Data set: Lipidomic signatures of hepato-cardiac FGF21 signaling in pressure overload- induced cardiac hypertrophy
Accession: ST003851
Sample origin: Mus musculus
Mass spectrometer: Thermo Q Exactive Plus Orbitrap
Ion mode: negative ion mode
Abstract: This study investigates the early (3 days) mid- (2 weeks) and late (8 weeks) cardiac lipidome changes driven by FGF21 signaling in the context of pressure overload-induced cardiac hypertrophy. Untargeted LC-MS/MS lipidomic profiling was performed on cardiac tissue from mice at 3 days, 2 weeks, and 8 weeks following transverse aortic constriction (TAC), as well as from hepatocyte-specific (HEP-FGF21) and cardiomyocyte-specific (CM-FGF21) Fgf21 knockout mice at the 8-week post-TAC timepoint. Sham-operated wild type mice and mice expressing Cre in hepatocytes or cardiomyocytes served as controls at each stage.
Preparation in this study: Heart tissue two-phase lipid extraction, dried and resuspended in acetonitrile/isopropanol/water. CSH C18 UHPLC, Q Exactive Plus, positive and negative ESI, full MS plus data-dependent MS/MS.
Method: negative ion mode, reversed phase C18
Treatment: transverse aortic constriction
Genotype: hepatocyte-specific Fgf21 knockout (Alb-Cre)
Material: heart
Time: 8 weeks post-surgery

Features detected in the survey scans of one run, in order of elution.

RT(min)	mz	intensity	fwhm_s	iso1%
9.12	790.6167	3.4e5	15	-
9.12	214.8507	1.5e5	13	-
9.12	319.0024	7.4e4	6	-
9.12	625.0502	6.4e4	98	-
9.12	675.0473	6.1e4	55	-
9.12	216.8478	6.1e4	10	-
9.12	1064.3988	5.7e4	11	-
9.13	174.8598	3.8e5	15	-
9.13	725.6421	2.1e5	14	-
9.13	801.5658	1.4e5	11	57
9.13	208.8484	1.1e5	12	-
9.13	381.0199	6.5e4	36	-
9.13	176.0706	6.1e4	42	-
9.13	230.9882	6.1e4	28	-
9.14	180.8549	1.3e5	12	-
9.14	201.8791	1.1e5	24	-
9.14	747.6175	7.6e4	11	-
9.14	932.4597	6.8e4	16	-
9.15	892.4815	1.8e5	8	48
9.15	301.0119	5.9e4	49	-
9.15	421.0120	5.7e4	8	-
9.17	207.8778	1.7e5	34	-
9.17	417.0174	6.2e4	23	-
9.18	463.0226	7.0e4	139	-
9.18	251.1401	5.9e4	81	-
9.19	762.5667	2.8e5	17	46
9.19	941.4855	1.4e5	9	49
9.19	501.0363	6.7e4	54	-
9.19	940.4875	5.9e4	6	-
9.21	584.5267	1.8e5	8	40
9.21	184.8630	5.8e4	12	-
9.21	337.8562	5.7e4	13	-
9.23	245.8243	3.5e5	22	-
9.23	334.8557	3.1e5	20	-
9.23	338.8581	1.9e5	23	-
9.23	302.8654	7.2e4	23	-
9.23	206.8784	7.0e4	38	-
9.25	248.8257	3.0e5	21	-
9.25	820.5869	1.1e5	9	63
9.25	301.8664	7.0e4	28	-
